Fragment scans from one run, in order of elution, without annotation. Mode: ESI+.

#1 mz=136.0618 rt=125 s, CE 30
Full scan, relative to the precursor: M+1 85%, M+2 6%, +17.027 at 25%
136.0619 100
119.0353 2
94.0400 1

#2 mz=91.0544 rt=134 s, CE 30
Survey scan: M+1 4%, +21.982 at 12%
91.0543 100
65.0388 15

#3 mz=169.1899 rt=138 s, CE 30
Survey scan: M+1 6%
101.0598 100
169.1898 69
59.0495 9

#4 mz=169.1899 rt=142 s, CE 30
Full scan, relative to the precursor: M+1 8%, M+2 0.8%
101.0598 100
169.1898 69
59.0495 9

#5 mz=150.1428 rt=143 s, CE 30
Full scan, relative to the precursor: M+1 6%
91.0692 100
150.1427 28
60.0811 9

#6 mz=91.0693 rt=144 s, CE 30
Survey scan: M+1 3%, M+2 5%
91.0692 100
65.0388 3

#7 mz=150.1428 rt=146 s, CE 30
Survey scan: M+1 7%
91.0693 100
150.1428 29
60.0811 9

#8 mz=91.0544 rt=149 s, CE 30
91.0544 100
65.0389 16

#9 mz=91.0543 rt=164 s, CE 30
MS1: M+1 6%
91.0544 100
65.0389 14

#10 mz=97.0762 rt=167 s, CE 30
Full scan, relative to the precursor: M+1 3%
97.0761 100
56.0499 7

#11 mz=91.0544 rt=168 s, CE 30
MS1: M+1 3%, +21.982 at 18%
91.0544 100
65.0388 14

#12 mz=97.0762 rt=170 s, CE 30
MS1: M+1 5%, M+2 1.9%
97.0762 100
56.0498 6

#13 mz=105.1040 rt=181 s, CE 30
61.0844 100
60.0811 73
59.0688 8
58.0655 5

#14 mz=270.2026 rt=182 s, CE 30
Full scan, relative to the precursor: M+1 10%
104.1069 100

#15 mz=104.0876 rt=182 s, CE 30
60.0811 100
58.0655 8
59.0733 2

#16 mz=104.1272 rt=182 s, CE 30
60.0811 100
58.0655 8
59.0733 3

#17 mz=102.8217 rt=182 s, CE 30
78.9353 100

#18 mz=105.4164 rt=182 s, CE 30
61.0844 100
60.0811 73
59.0689 8
58.0655 6

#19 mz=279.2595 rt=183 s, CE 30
113.1635 100
104.1071 97

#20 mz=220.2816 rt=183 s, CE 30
175.7855 100
102.9021 85
126.0543 84
62.0458 72

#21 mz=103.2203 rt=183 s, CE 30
60.0811 100
58.0654 9
59.0732 3
62.9292 1

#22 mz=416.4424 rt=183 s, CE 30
167.8094 100
59.3901 95
78.9214 84
57.2217 79
63.5509 76
147.2914 76
69.4895 74

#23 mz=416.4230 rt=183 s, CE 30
360.9034 100
200.0816 100
143.9818 100
53.9630 99
154.1220 94
90.9707 78

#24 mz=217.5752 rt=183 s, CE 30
143.9996 100
142.9967 88
161.0265 62
160.0230 60
96.0527 26
95.0495 14
106.0478 13
113.9736 12
53.0395 10

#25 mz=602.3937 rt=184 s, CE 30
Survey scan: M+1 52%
104.1071 100
270.2026 6

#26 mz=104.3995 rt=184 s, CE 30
60.0811 100
58.0654 8
59.0732 3

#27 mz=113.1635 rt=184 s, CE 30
113.1635 100
69.1374 24
66.1156 1
56.0217 1

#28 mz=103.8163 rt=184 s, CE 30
60.0811 100
58.0654 9
59.0733 2

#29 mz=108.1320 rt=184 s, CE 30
108.1322 100
60.0811 12
61.0873 7
58.0655 2

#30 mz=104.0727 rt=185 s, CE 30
60.0811 100
58.0654 8
59.0733 3

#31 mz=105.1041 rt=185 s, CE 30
61.0844 100
60.0811 71
59.0689 7
58.0655 7

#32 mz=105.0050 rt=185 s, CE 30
61.0844 100
60.0811 74
59.0688 7
58.0655 5

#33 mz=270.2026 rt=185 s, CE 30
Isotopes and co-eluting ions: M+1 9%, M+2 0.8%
104.1071 100

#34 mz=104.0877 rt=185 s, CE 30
60.0811 100
58.0655 8
59.0732 3

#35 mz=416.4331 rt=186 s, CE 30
161.0976 100
220.1809 89
99.0442 77
119.0860 70

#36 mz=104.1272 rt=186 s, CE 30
60.0811 100
58.0655 9
59.0733 3

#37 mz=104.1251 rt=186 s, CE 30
60.0811 100
58.0655 9
59.0734 3

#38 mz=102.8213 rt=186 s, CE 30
61.0109 100
55.0546 5

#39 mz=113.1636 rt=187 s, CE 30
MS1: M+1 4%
70.0289 100
103.9540 75
67.0544 74

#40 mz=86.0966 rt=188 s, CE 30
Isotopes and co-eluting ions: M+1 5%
86.0965 100
69.0701 7

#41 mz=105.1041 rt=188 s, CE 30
61.0844 100
60.0811 74
61.0787 14
59.0687 8

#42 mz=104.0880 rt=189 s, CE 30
60.0811 100
58.0655 7
59.0733 2

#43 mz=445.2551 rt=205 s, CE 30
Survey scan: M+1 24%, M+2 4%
59.0607 100

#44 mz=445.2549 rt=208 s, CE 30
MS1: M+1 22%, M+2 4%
59.0607 100

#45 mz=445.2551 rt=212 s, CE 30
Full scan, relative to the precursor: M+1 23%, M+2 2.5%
59.0607 100

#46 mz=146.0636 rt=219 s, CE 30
146.0609 100
61.0110 33
55.0547 33
101.0419 32
82.0652 23
87.0263 20
121.9662 9
98.0599 8
75.0263 6
118.0649 6
86.0601 5
61.8856 5
65.0057 5
129.0359 5
136.8207 4

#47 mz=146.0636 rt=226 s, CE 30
146.0608 100
61.0111 28
55.0547 25
101.0420 24
82.0654 24
87.0264 24
98.0601 16
65.0059 11
121.9664 7
118.0651 6
81.0335 6
70.0653 5
75.0265 5
86.0601 4
129.0367 4
122.9697 4
84.9291 3

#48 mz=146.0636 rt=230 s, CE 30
146.0607 100
61.0109 36
55.0546 26
101.0419 24
82.0652 24
87.0265 21
65.0058 15
98.0600 15
121.9661 8
122.9692 5
86.0602 4
56.0497 3

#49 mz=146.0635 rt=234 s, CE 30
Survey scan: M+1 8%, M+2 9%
146.0614 100
61.0110 47
55.0546 46
82.0654 42
101.0422 36
87.0265 36
98.0601 23
65.0058 9
70.0651 7
128.0704 7
86.0598 6
121.9660 6
129.0367 6
133.0868 5
100.0747 5
116.9768 4

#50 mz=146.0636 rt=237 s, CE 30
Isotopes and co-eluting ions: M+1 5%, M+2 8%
146.0619 100
101.0422 46
55.0546 45
61.0110 45
82.0653 34
87.0264 33
98.0600 29
65.0058 12
86.0604 10
75.0263 10
81.0334 10
70.0652 8
129.0369 7
122.9705 6
100.0762 6
81.9253 5
121.9660 5
107.1483 5

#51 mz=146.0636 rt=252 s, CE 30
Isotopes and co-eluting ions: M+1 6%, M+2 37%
146.0608 100
101.0421 26
61.0108 25
55.0547 24
87.0264 20
82.0654 18
98.0602 14
122.9696 12
121.9663 11
128.0496 6
118.0653 5
100.0757 5
81.0340 5
104.0708 4
65.0058 4
70.0655 4
128.0704 3
129.0375 3

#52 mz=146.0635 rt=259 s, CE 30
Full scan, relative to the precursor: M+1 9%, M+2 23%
146.0603 100
55.0546 15
61.0110 13
82.0654 12
101.0418 11
87.0263 9
128.0493 8
118.0651 7
65.0058 6
98.0597 6
121.9660 4
122.9694 4
129.0373 3
75.0263 2
86.0820 2
100.0757 2
70.0652 2

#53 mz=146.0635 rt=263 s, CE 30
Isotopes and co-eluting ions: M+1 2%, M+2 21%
146.0607 100
61.0110 30
87.0263 20
82.0652 20
55.0546 20
101.0419 20
98.0600 17
121.9661 7
65.0057 6
129.0369 5
122.9697 5
58.9952 4
86.0603 4
75.0263 4
118.0653 3
131.0231 3
81.0336 3

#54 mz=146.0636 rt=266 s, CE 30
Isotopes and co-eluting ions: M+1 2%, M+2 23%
146.0612 100
55.0545 34
61.0108 31
82.0654 28
101.0422 25
87.0265 25
98.0601 24
121.9665 20
65.0057 7
86.0603 6
122.9695 5
81.0334 4
53.0616 4
62.9337 4

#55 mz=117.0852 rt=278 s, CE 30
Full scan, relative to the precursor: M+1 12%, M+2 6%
117.0852 100
89.0903 9
71.0493 4
107.1007 2
75.0633 1

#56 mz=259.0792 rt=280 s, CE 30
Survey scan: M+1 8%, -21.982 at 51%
259.0790 100

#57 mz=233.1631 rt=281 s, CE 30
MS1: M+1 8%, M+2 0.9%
117.0851 100

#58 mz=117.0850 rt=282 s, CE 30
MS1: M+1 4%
117.0852 100
89.0903 9
75.0634 2

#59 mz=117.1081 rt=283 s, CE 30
89.0902 100
75.0635 11
107.1012 5

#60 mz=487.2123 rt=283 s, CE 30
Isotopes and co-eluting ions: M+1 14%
117.0852 100
214.3750 1

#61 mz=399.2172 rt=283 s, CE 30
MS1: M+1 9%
117.0852 100
150.0548 4
207.0660 1

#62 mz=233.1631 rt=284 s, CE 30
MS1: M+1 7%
117.0851 100

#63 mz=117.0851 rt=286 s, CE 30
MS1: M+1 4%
117.0852 100
89.0902 10
75.0630 1
58.0330 1
85.0169 1

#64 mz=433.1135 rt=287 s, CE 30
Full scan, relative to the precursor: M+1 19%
287.0552 100

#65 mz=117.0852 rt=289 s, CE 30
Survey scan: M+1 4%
117.0852 100
89.0902 10
75.0632 1
107.1008 1
98.0625 1

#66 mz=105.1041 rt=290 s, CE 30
61.0844 100
60.0811 73
59.0688 7
58.0655 5

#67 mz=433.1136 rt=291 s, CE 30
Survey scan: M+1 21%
287.0553 100

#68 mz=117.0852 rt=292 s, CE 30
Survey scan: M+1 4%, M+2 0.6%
117.0852 100
89.0903 10
107.1005 1
75.0630 1

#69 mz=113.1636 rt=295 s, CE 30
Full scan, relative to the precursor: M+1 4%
50.9995 100

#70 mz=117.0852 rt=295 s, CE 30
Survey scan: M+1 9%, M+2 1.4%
117.0852 100
89.0903 8
107.1009 1
75.0634 1

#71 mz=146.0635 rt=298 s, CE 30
146.0603 100
87.0264 8
82.0651 8
55.0546 8
128.0498 8
101.0421 5
98.0599 5
61.0109 4
122.9699 3
65.0057 3
129.0379 3
81.0332 2
121.9664 2
82.0194 2

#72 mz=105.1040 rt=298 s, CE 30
61.0844 100
60.0811 73
59.0688 7
58.0655 7

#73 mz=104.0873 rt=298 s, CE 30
60.0811 100
58.0655 8
59.0734 2

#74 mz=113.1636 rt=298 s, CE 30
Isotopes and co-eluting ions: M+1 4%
113.1635 100
69.1374 25
66.1155 1

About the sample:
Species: Arabidopsis thaliana
Mass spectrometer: Thermo Q Exactive HF hybrid Orbitrap
This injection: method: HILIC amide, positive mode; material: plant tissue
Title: Arabidopsis Nit1 knockout metabolomics
Accession: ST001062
